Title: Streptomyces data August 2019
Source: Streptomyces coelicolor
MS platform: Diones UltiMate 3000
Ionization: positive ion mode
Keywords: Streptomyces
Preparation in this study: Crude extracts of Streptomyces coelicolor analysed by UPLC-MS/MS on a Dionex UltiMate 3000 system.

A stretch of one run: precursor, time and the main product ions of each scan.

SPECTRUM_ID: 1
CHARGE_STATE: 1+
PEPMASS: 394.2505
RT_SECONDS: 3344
178.147/21
188.162/20
197.912/20
264.845/22
304.155/25
338.258/39
359.212/145
366.254/259
376.238/999
377.223/43
394.249/287
//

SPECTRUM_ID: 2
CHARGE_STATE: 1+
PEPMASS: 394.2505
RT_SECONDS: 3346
55.020/21
66.059/22
148.867/23
338.259/51
359.214/115
366.254/327
376.238/999
394.248/405
//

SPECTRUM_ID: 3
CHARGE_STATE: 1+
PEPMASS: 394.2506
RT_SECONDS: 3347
338.259/46
352.909/22
359.211/140
366.253/289
376.238/999
377.222/84
394.248/292
//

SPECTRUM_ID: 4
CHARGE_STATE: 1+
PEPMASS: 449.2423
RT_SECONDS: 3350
69.939/26
184.166/28
197.069/34
245.067/27
247.167/999
275.162/44
279.990/30
328.120/32
417.213/121
449.242/137
//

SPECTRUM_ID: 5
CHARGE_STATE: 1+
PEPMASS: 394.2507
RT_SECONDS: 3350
86.103/25
96.032/25
107.956/28
137.845/28
191.143/25
262.265/29
267.723/24
277.324/25
318.102/29
359.213/54
366.254/297
376.238/999
377.220/40
394.248/378
//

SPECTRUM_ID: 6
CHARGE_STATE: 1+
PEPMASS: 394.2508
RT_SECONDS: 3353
108.113/33
121.111/31
338.258/51
359.212/133
366.254/308
376.238/999
377.223/46
394.249/345
//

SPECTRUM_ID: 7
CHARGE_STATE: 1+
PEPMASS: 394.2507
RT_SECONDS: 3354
99.910/24
139.949/30
145.942/26
269.008/27
293.892/32
304.156/25
359.212/37
366.254/250
376.239/999
377.222/40
394.249/392
//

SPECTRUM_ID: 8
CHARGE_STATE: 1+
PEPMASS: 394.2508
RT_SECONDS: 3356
61.919/25
80.885/23
130.902/25
263.843/27
304.155/39
323.697/32
338.258/32
359.212/59
366.254/188
376.238/999
394.247/311
//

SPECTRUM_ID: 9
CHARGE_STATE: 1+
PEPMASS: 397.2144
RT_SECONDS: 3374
89.983/25
94.030/999
126.100/29
130.001/30
163.845/30
226.159/33
233.193/93
257.057/33
258.186/200
260.202/294
270.124/31
286.181/170
304.190/548
//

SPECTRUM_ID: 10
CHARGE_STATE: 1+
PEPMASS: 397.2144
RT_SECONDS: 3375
94.029/999
163.112/32
186.884/21
233.191/30
248.131/25
258.185/166
260.201/231
286.180/148
304.191/642
304.225/37
353.224/23
//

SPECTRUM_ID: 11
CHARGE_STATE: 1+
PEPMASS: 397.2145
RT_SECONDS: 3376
94.029/999
163.112/29
233.191/66
258.185/145
260.200/199
286.181/177
304.191/591
353.222/32
397.211/24
//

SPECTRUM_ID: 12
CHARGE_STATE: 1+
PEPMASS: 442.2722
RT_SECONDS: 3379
92.050/88
175.087/322
176.071/111
177.066/999
187.051/204
201.066/146
219.076/967
224.201/171
379.237/86
382.248/80
407.233/142
410.243/160
424.260/594
442.271/521
//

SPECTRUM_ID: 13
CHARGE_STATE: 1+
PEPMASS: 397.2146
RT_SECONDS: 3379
94.029/999
163.112/26
233.191/36
258.185/164
260.201/240
286.181/102
304.191/568
//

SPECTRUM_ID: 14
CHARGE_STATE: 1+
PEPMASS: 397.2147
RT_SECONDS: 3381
94.029/999
118.943/22
224.793/22
233.190/35
252.216/23
258.186/160
260.201/270
286.180/132
304.191/627
//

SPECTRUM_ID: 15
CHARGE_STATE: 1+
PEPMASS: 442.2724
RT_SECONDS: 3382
92.050/81
175.087/307
176.071/99
177.066/948
187.050/180
201.066/112
219.077/999
224.201/171
379.238/71
382.249/65
407.234/98
410.245/150
424.260/539
442.271/496
//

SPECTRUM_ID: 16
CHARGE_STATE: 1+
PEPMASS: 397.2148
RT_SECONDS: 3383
94.029/999
163.112/28
191.224/27
233.190/36
258.186/147
260.201/240
286.181/134
296.111/27
304.190/601
336.242/27
353.221/41
//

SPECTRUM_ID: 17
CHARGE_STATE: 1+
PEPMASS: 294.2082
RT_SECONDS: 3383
163.112/93
189.090/77
189.164/46
199.149/49
203.107/55
203.180/49
231.174/150
233.191/73
241.158/67
248.201/58
249.185/40
259.169/999
276.196/333
277.180/120
//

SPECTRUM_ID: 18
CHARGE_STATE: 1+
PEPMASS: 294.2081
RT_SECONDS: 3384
163.112/97
189.091/82
189.164/36
199.148/46
203.107/63
213.163/47
217.159/37
231.174/163
233.190/75
241.160/45
248.201/77
259.169/999
276.196/359
277.180/151
//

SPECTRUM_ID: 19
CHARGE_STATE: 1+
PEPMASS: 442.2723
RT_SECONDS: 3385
92.050/76
175.087/310
176.071/97
177.066/999
187.050/207
201.066/135
219.077/986
224.201/170
234.186/80
382.247/69
407.233/121
410.245/141
424.260/514
442.270/445
//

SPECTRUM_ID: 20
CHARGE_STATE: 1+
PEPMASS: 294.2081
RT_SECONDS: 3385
163.112/78
189.091/94
199.148/51
203.107/49
203.180/49
213.163/55
217.159/36
231.174/180
233.190/49
241.159/59
248.200/80
259.169/999
276.196/372
277.180/112
//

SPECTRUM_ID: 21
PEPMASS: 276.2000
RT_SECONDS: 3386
157.102/46
161.096/47
163.112/179
175.112/49
177.091/39
189.091/165
199.148/57
203.105/85
213.164/57
231.175/227
241.160/91
248.200/39
259.169/999
276.196/185
//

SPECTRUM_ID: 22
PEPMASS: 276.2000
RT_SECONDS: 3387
81.071/47
133.101/47
163.112/100
175.113/40
177.092/82
187.112/36
189.091/200
189.128/36
199.148/42
203.107/83
213.164/44
231.174/176
248.203/39
259.169/999
//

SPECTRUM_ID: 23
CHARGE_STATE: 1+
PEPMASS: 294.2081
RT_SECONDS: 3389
163.112/84
189.091/81
199.148/48
203.107/46
203.180/48
213.164/44
231.174/166
233.190/53
241.159/52
248.200/58
249.185/40
259.169/999
276.196/370
277.179/108
//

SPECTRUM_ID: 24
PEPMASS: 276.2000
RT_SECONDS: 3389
133.101/45
145.101/36
147.117/36
161.096/65
163.112/124
189.091/149
199.148/45
203.107/80
203.180/75
213.164/86
231.174/185
241.159/47
248.201/42
259.169/999
//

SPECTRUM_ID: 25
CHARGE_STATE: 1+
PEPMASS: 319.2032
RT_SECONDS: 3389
69.071/12
163.050/16
179.045/99
228.111/15
239.277/13
242.034/14
245.129/45
258.185/102
263.147/103
272.878/16
276.196/21
291.207/286
301.191/318
319.202/999
//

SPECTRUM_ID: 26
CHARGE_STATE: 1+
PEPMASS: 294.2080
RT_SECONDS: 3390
161.096/36
163.112/66
189.091/83
199.148/65
203.107/44
213.164/48
231.174/164
233.190/76
241.159/47
248.201/67
249.185/34
259.169/999
276.196/366
277.180/110
//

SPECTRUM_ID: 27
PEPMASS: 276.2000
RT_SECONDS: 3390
121.102/34
145.102/44
161.097/41
163.113/95
177.092/50
187.112/43
189.091/229
189.128/35
189.164/36
203.108/123
213.165/89
231.175/142
241.159/42
259.169/999
//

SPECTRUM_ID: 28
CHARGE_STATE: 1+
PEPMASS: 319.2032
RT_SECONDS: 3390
163.050/14
179.046/100
245.127/15
248.846/15
258.186/98
263.147/101
272.879/15
276.196/19
291.207/283
293.013/13
296.091/14
301.191/288
319.202/999
//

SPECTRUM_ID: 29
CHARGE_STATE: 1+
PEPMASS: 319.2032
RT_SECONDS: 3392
70.954/11
179.045/89
192.184/12
254.866/13
258.185/80
262.145/16
263.148/108
272.878/23
291.206/272
301.191/312
319.202/999
//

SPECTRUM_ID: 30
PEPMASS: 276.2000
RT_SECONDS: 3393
133.102/44
145.102/63
163.111/133
173.096/51
189.091/233
199.149/47
203.107/45
203.179/61
212.201/48
217.159/43
231.174/239
248.201/54
259.169/999
276.196/156
//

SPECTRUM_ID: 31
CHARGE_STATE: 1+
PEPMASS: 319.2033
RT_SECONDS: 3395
81.117/18
139.174/17
179.045/127
258.186/92
262.143/32
263.147/171
291.206/325
301.191/326
312.046/23
319.202/999
//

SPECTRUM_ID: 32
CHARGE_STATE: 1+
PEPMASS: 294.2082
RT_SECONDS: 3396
133.101/26
161.097/25
163.112/75
189.091/76
199.148/68
203.107/28
203.179/45
231.175/180
233.190/68
241.158/30
248.201/62
259.169/999
276.196/347
277.179/111
//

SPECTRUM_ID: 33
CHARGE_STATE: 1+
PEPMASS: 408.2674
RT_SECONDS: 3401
116.040/17
151.994/18
276.739/18
344.127/28
372.125/31
376.237/40
390.254/142
391.238/131
408.265/999
//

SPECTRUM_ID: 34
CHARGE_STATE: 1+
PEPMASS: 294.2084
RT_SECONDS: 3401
163.112/147
189.091/52
189.164/43
199.149/120
203.107/38
203.180/51
213.164/95
231.174/224
233.190/59
248.200/51
259.169/999
259.196/38
276.196/398
277.180/132
//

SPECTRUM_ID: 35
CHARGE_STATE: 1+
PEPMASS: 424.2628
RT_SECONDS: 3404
50.983/17
130.062/18
177.067/31
189.066/22
191.082/42
206.190/20
216.893/18
392.234/176
406.251/173
407.239/27
424.265/999
//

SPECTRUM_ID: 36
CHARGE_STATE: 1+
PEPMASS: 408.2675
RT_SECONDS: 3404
65.906/15
117.031/15
187.018/20
208.962/18
300.199/24
345.340/24
376.238/21
390.254/217
391.239/125
399.846/23
408.266/999
//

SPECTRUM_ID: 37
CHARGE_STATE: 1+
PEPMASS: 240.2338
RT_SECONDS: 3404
56.966/37
57.071/68
69.879/32
99.051/37
131.170/42
167.073/40
185.084/146
194.089/234
198.184/37
240.232/999
//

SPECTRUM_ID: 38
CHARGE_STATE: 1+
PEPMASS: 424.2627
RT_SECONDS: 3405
177.066/116
191.082/40
311.898/28
315.172/27
360.970/25
379.239/42
392.233/127
406.250/236
424.266/999
//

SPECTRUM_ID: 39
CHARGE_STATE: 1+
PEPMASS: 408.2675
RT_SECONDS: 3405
99.114/15
154.862/14
189.065/15
300.197/20
348.100/32
376.239/30
390.254/165
391.240/118
399.217/15
408.266/999
//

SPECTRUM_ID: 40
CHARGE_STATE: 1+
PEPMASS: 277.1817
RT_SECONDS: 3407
57.071/84
179.107/27
200.151/29
232.178/30
235.169/999
249.204/24
253.880/58
260.172/104
277.180/954
//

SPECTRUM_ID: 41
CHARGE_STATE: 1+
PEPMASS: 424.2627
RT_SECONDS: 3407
177.066/147
191.081/40
266.744/33
331.783/30
340.701/32
364.448/37
379.240/124
392.234/165
406.249/293
407.233/40
424.267/999
//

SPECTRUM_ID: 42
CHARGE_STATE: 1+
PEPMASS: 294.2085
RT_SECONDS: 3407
133.101/53
145.101/56
163.112/213
189.164/87
199.148/178
203.107/65
203.180/75
213.164/105
231.175/244
233.190/114
241.159/80
248.201/145
259.169/999
276.196/415
//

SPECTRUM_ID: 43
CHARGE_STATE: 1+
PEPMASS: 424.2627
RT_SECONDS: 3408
177.067/61
206.190/37
218.797/39
353.222/55
379.241/53
392.234/219
406.249/320
424.269/999
//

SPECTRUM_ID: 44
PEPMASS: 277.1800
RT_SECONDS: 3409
55.055/24
57.071/54
124.859/26
164.116/49
200.153/42
232.178/67
235.169/997
253.882/37
260.173/305
267.965/30
277.179/999
//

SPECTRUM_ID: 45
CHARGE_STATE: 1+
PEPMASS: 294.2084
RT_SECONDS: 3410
145.101/58
163.112/184
189.091/83
189.164/80
199.148/177
203.180/69
213.165/76
231.174/271
233.191/129
241.158/81
248.201/168
258.186/64
259.169/999
276.196/441
//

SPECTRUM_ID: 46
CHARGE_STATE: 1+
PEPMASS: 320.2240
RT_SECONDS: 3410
103.050/24
125.876/23
189.965/22
246.223/23
255.875/28
274.216/993
302.212/473
320.222/999
//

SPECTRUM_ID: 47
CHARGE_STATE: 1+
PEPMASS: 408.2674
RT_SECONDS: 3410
107.002/21
348.099/35
376.237/81
390.254/124
391.239/126
408.266/999
//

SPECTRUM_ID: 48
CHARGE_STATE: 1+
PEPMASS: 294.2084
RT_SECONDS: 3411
163.112/240
189.091/86
189.164/80
199.148/176
203.107/75
203.180/78
213.164/107
231.174/300
233.190/158
241.159/77
248.201/164
258.186/76
259.169/999
276.196/458
//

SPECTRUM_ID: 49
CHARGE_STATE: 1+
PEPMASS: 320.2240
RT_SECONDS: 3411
178.123/36
190.122/22
246.223/20
274.217/980
302.211/481
320.222/999
//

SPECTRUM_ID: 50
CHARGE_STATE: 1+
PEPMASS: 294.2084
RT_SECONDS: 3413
145.101/62
163.112/234
175.112/62
189.091/93
189.164/82
199.148/201
203.106/67
213.164/81
231.174/279
233.190/138
241.159/83
248.201/180
259.169/999
276.196/448
//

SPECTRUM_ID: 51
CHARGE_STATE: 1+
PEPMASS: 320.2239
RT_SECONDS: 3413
190.123/39
246.221/25
255.876/26
274.216/999
302.211/518
320.222/941
//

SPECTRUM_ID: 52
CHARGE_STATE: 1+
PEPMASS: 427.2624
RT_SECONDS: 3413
83.087/42
95.086/108
109.102/33
175.087/999
179.180/34
197.192/35
363.208/108
363.813/30
367.241/38
391.201/56
393.255/36
399.266/94
409.211/53
427.259/374
//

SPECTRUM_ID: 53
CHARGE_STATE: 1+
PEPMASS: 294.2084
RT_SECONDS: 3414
163.112/276
189.091/74
189.164/96
199.148/181
203.107/68
203.179/72
213.164/87
231.175/298
233.190/151
241.159/93
248.201/162
258.185/74
259.169/999
276.196/470
//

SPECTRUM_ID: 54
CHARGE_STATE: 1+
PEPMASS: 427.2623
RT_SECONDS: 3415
51.009/21
54.002/20
95.086/58
109.102/30
175.087/999
179.180/25
203.083/36
232.765/28
363.207/102
381.215/50
391.202/50
399.264/109
409.212/44
427.262/381
//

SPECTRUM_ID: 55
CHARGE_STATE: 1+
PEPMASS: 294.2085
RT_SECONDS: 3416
133.102/61
145.101/77
163.112/241
189.091/92
189.164/80
199.148/190
203.179/71
213.164/85
231.175/235
233.190/135
241.160/64
248.201/177
259.169/999
276.196/471
//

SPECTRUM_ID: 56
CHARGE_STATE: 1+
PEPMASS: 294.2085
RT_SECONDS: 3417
145.101/72
163.112/259
189.091/101
189.163/77
199.149/158
203.179/73
213.164/86
231.175/283
233.190/139
241.160/85
248.201/160
259.169/999
276.196/490
277.181/57
//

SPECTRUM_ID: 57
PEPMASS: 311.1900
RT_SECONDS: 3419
57.071/96
153.055/31
181.050/43
185.099/76
209.117/999
237.112/949
255.122/103
289.186/52
293.174/23
//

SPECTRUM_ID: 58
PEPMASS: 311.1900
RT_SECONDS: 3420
57.071/93
153.055/35
181.049/42
185.098/57
209.117/999
237.112/935
255.123/101
289.186/36
293.174/26
//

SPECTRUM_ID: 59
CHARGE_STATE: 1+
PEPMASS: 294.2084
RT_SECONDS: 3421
133.101/61
163.112/262
189.091/86
189.164/86
199.148/173
203.180/68
213.164/74
231.174/231
233.190/128
241.158/62
248.201/205
258.185/59
259.169/999
276.196/444
//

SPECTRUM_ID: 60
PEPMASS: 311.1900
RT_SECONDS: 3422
57.071/105
153.054/37
181.049/47
185.099/39
209.117/999
237.112/970
255.123/119
288.682/22
289.188/26
293.175/28
//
